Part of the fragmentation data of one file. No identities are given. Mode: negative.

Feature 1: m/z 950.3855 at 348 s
78.9578:100, 96.9684:15, 152.9946:10, 241.0116:8, 158.9251:8, 283.2622:8, 339.0774:7, 346.0537:5, 301.0331:5, 408.0125:5, 116.9283:5, 683.2814:4, 272.9582:4, 79.9568:4

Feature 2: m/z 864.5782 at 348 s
78.9577:100, 255.2322:45, 152.9946:31, 116.9270:27, 301.0163:21, 96.9681:19, 283.2674:15, 293.9663:12, 86.8839:12, 118.0879:12, 533.6813:12, 324.8300:11, 153.0453:11, 70.9195:11

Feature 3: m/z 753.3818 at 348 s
78.9577:100, 109.0642:87, 152.9941:45, 283.2627:45, 241.0116:32, 96.9681:22, 171.1028:19, 59.0127:17, 153.0555:16, 116.9270:16, 301.0275:13, 255.2322:9, 98.0660:9, 370.8187:8

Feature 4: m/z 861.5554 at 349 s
78.9576:100, 283.2622:48, 301.0107:39, 152.9946:33, 281.2464:31, 241.0116:30, 96.9691:22, 255.2322:17, 485.7181:16, 376.9104:16, 284.2680:14, 282.2516:13

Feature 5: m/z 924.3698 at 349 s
78.9578:100, 116.9273:35, 152.9946:32, 301.0219:25, 96.9681:24, 96.9589:14, 158.9251:10, 626.5291:10, 797.7923:10, 478.8282:10, 569.2192:9, 175.1646:9, 283.2622:9, 345.1777:9

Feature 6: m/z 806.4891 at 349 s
255.2325:100, 78.9578:85, 152.9948:71, 283.2620:50, 301.0275:17, 96.9681:13, 59.0127:13, 281.2464:10, 241.0076:9, 391.2256:9, 253.2174:9, 116.9270:9, 185.1543:8, 204.8933:8

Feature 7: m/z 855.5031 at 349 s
78.9577:100, 152.9944:73, 96.9681:60, 255.2322:22, 283.2674:19, 96.9589:19, 116.9283:16, 281.2464:12, 241.0116:12, 531.0966:11, 169.9030:11, 303.2318:10, 251.2436:10, 444.2431:10

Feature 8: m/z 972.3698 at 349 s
78.9577:100, 96.9683:15, 301.0163:11, 152.9946:11, 339.0774:10, 158.9251:9, 134.0457:8, 116.9270:8, 208.0366:7, 408.0125:6, 346.0537:6, 283.2622:6, 272.9582:4, 87.0083:4

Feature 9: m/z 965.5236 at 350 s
78.9576:100, 152.9946:38, 96.9691:26, 301.0163:21, 241.0116:20, 143.0452:19, 116.9270:16, 283.2622:15, 281.2464:15, 677.5842:15

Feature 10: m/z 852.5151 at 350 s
78.9578:100, 152.9946:37, 301.0051:32, 96.9681:24, 116.9270:23, 96.9589:21, 255.2322:15, 483.9074:14, 277.9689:13, 590.2233:13, 622.5080:12, 79.9560:12, 177.9194:12, 301.0387:12

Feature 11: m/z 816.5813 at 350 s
279.2314:100, 255.2321:43, 59.0127:24, 78.9576:21, 280.2364:10, 301.0163:8, 152.9946:7, 281.2464:7, 168.0426:5, 116.9270:5, 256.2376:3, 303.2318:3, 224.0701:3, 130.9547:2

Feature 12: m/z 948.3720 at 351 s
78.9578:100, 152.9948:20, 283.2622:17, 116.9270:9, 96.9691:9, 300.9995:8, 241.0116:7, 301.0387:7, 408.0037:5, 281.2514:5, 272.9582:5, 130.0886:5, 87.0066:5, 332.3752:5

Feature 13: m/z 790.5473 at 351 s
78.9576:100, 152.9946:44, 255.2322:40, 253.2174:30, 116.9270:27, 59.0127:27, 301.0387:26, 168.0426:17, 96.9681:16, 283.2622:15, 281.2514:14, 760.0012:11, 55.0504:8

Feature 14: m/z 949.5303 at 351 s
78.9578:100, 301.0219:15, 96.9681:15, 152.9946:13, 283.2622:12, 158.9251:11, 339.0774:9, 116.9270:8, 603.3217:7, 272.9581:6, 241.0116:6, 208.0366:5, 938.4628:5, 713.7334:5

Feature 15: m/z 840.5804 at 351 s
255.2320:100, 78.9577:92, 303.2322:89, 59.0126:88, 279.2319:47, 152.9946:37, 301.0275:30, 116.9270:24, 168.0426:18, 96.9681:18, 304.2377:15, 283.2622:15, 455.9591:13, 127.1712:12

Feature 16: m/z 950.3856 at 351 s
78.9576:100, 96.9681:12, 158.9251:10, 283.2622:10, 272.9581:9, 241.0116:8, 339.0774:8, 116.9270:7, 301.0331:7, 152.9946:7, 346.0537:6, 408.0125:6, 134.0457:5, 208.0366:4

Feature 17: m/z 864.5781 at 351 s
78.9578:100, 255.2322:43, 152.9946:41, 301.0051:34, 116.9270:29, 96.9681:15, 281.2464:14, 241.0116:12, 263.9963:11, 63.0489:9

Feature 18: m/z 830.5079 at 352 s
78.9576:100, 152.9946:32, 301.0163:29, 96.9681:19, 303.2318:14, 59.0127:13, 279.2319:12, 255.2322:11, 283.2622:10, 140.0106:9, 764.1340:9, 253.2174:8, 185.7780:8, 66.0032:7

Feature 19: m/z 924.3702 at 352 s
78.9576:100, 116.9280:39, 301.0163:32, 152.9946:24, 96.9681:19, 241.0116:9, 87.0074:9, 339.0774:9, 283.2622:9, 274.8023:8, 96.9589:8, 519.7582:8, 431.0258:7

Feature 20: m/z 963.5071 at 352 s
78.9579:100, 301.0331:42, 283.2622:42, 152.9946:36, 116.9270:35, 284.2680:26, 96.9681:19, 241.0076:15, 377.8233:14, 173.9195:14, 128.0346:14, 892.4794:13, 185.8813:12, 149.1438:12

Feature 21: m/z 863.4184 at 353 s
78.9578:100, 152.9958:39, 283.2622:29, 255.2322:28, 116.9270:24, 96.9681:19, 241.0116:18, 284.2629:17, 301.0331:16, 140.0106:12, 300.9995:12, 281.2514:11, 205.1234:9

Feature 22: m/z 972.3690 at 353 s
78.9577:100, 339.0774:12, 96.9681:11, 152.9946:10, 272.9581:8, 346.0537:8, 408.0125:7, 116.9283:7, 134.0457:7, 158.9251:6, 301.0051:5, 301.0387:5, 96.9589:4, 283.2622:4

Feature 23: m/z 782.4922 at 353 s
255.2316:100, 78.9577:98, 152.9949:59, 301.0275:23, 283.2622:14, 96.9681:13, 303.2318:13, 116.9270:11, 394.0652:8, 59.0127:8, 256.2332:7, 409.2274:7, 559.5612:6, 71.8813:6

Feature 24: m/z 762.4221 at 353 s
223.0257:100, 78.9577:46, 168.0425:11, 152.9943:11, 283.2637:11, 224.0268:10, 59.0127:8, 225.0237:7, 255.2322:6, 96.9681:5, 239.0594:4, 116.9270:4, 687.5386:4, 143.0452:3

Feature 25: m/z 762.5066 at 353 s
223.0288:100, 78.9576:41, 152.9941:11, 224.0266:10, 168.0426:7, 96.9681:6, 59.0127:5, 283.2622:5, 225.0237:5, 239.0594:5, 91.0209:5, 255.2322:4, 116.9270:4, 143.0452:4

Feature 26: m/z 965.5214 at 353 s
78.9576:100, 152.9946:50, 241.0116:39, 283.2674:28, 96.9681:26, 116.9270:23, 300.9995:22, 301.0387:21, 413.7345:16, 87.0074:16, 688.3522:13, 603.4172:13, 152.0804:12

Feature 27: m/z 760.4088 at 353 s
223.0261:100, 78.9579:75, 152.9949:40, 116.9271:26, 255.2321:25, 59.0129:25, 281.2446:25, 301.0275:17, 283.2622:17, 96.9681:13, 253.2174:12, 224.0269:11, 168.0426:9, 128.0331:7

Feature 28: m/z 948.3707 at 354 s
78.9577:100, 152.9946:22, 96.9681:16, 116.9270:16, 301.0275:14, 158.9251:12, 283.2622:11, 241.0116:10, 96.9589:10, 339.0774:7, 346.0537:7, 561.2560:6, 204.7895:6, 104.9135:5

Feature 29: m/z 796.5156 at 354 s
78.9579:100, 301.0163:34, 152.9946:27, 281.2464:22, 116.9270:21, 96.9681:12, 283.2622:11, 59.0127:11, 255.2322:10, 109.0646:10, 458.0357:9, 362.9361:8, 103.0120:8, 74.0940:7

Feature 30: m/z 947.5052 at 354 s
78.9577:100, 152.9946:24, 96.9681:19, 301.0107:19, 283.2622:16, 116.9270:14, 241.0116:13, 158.9251:7, 113.1060:6, 96.9599:6, 807.8037:6, 75.9196:6, 707.5308:6, 563.5756:6

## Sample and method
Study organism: Rattus norvegicus
Acquired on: Thermo Q Exactive HF-X Orbitrap
Sample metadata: method: negative ion mode, reversed phase HSS T3; material: Rat H9C2 cell line; chromatography: Reversed phase; ACQUITY UPLC HSS T3 (100 x 2.1mm,1.8um)
Data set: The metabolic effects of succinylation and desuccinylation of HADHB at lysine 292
